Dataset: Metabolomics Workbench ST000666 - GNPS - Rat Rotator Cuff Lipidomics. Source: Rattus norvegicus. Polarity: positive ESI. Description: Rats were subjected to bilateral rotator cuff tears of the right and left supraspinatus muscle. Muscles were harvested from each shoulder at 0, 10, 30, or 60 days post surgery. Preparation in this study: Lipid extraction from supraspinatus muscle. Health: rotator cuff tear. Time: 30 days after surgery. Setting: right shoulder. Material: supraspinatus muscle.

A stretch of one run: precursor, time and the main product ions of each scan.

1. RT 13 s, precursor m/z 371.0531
195.0356 (I=100)
371.0550 (I=93)
329.0077 (I=26)
310.9992 (I=13)
268.9489 (I=11)
353.0446 (I=7)
116.9680 (I=5)
59.0631 (I=5)
184.8554 (I=5)

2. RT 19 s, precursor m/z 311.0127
269.0037 (I=100)
311.0147 (I=80)
250.9924 (I=60)
146.8721 (I=50)
275.0949 (I=44)
293.1054 (I=44)
148.8879 (I=36)
267.1463 (I=34)
170.0935 (I=32)
232.9804 (I=27)
293.0040 (I=27)
294.1103 (I=22)
181.0631 (I=18)
253.0756 (I=18)
136.0744 (I=16)
269.1230 (I=16)
251.0653 (I=15)
253.1650 (I=14)
269.1570 (I=14)
59.0638 (I=13)
287.0139 (I=13)
182.0957 (I=13)
293.2125 (I=12)
153.0662 (I=11)
165.0662 (I=11)
164.0792 (I=11)
210.1217 (I=9)
168.0361 (I=9)

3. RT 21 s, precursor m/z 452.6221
360.1603 (I=100)
185.9584 (I=98)
325.1124 (I=98)
360.1916 (I=51)
224.1028 (I=37)
359.8308 (I=29)
301.8788 (I=27)
243.9216 (I=27)
332.1602 (I=19)
169.9899 (I=18)
320.7158 (I=17)
246.7806 (I=14)
180.1170 (I=13)
318.7178 (I=12)
170.0313 (I=12)
112.8961 (I=12)
244.7868 (I=11)
334.9491 (I=11)
342.1365 (I=9)
201.9288 (I=9)
153.0592 (I=9)
192.0175 (I=7)
225.0876 (I=7)
224.1216 (I=7)
170.0904 (I=7)
180.0867 (I=6)
145.0467 (I=6)
360.3034 (I=6)

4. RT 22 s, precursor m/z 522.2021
325.1129 (I=100)
360.1600 (I=86)
185.9596 (I=48)
320.7187 (I=24)
301.8777 (I=22)
317.0444 (I=21)
145.0486 (I=18)
207.9881 (I=16)
224.1049 (I=14)
334.9698 (I=13)
301.0701 (I=13)
359.8337 (I=13)
360.2070 (I=13)
487.1664 (I=12)
392.9110 (I=12)
243.9216 (I=11)
300.1343 (I=11)
163.0612 (I=10)
289.0912 (I=10)
318.7238 (I=10)
201.9336 (I=9)
332.9686 (I=9)
336.6888 (I=8)
452.2379 (I=8)
448.0610 (I=8)
302.0685 (I=8)
271.0758 (I=7)
229.1515 (I=7)

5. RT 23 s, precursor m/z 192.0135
170.0322 (I=100)
192.0143 (I=98)
152.0208 (I=25)
149.9917 (I=13)
169.9857 (I=4)

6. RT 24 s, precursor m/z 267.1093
267.1103 (I=100)
242.1333 (I=20)
168.9486 (I=11)
242.0773 (I=9)
192.0135 (I=6)
166.9497 (I=6)
241.9977 (I=4)
183.0054 (I=3)
171.0941 (I=2)
208.0430 (I=2)
170.0918 (I=1)
198.1408 (I=1)
112.8992 (I=1)
193.0165 (I=1)

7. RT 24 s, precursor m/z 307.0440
307.0445 (I=100)
267.1107 (I=33)
208.9902 (I=14)
175.0010 (I=9)
166.9499 (I=5)
207.9886 (I=3)
224.9863 (I=3)
242.1335 (I=2)
242.0805 (I=2)
209.0151 (I=2)
168.9489 (I=2)
166.9674 (I=1)
207.0137 (I=1)

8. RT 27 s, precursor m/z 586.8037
292.8750 (I=100)
488.8278 (I=55)
308.8498 (I=37)
586.8036 (I=27)
472.8546 (I=25)
234.9161 (I=24)
332.8929 (I=23)
570.8309 (I=20)
316.9167 (I=17)
390.8506 (I=16)
317.0393 (I=14)
210.8719 (I=12)
218.9411 (I=11)
334.8905 (I=9)
112.8961 (I=9)
136.9400 (I=9)
530.8311 (I=7)
414.8961 (I=6)
432.8706 (I=5)
236.9135 (I=4)
528.8427 (I=4)
430.8710 (I=4)
276.8977 (I=4)
472.9711 (I=3)
488.9450 (I=3)

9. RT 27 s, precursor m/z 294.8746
114.8921 (I=100)
293.1003 (I=29)
293.0785 (I=26)
292.8783 (I=22)
294.8723 (I=22)
136.9374 (I=21)
293.1614 (I=17)
112.8954 (I=17)
212.8479 (I=16)
237.0816 (I=15)
218.9427 (I=14)
293.1223 (I=13)
196.8761 (I=9)
195.0352 (I=9)
293.2346 (I=5)
205.0362 (I=4)
138.9348 (I=4)
167.0811 (I=4)
210.8772 (I=3)
196.9034 (I=3)

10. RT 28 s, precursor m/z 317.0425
136.9398 (I=100)
218.9428 (I=50)
317.0408 (I=28)
234.9171 (I=18)
293.0981 (I=4)

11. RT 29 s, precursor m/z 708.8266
317.0438 (I=100)
670.3812 (I=86)
670.9467 (I=75)
514.8716 (I=71)
512.9941 (I=59)
319.0354 (I=56)
341.0134 (I=52)
580.9720 (I=49)
316.9200 (I=48)
385.0528 (I=43)
334.9009 (I=42)
332.8951 (I=42)
234.9136 (I=37)
580.9142 (I=35)
578.9046 (I=35)
392.9020 (I=34)
520.9909 (I=33)
415.0106 (I=33)
572.9836 (I=31)
677.0000 (I=30)
294.8753 (I=29)
594.9922 (I=28)
176.8732 (I=27)
236.9163 (I=27)
339.0271 (I=27)
512.8632 (I=26)
481.0506 (I=25)
419.0338 (I=24)

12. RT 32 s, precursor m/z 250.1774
232.9908 (I=100)
250.1759 (I=54)
166.1313 (I=10)
232.9354 (I=6)
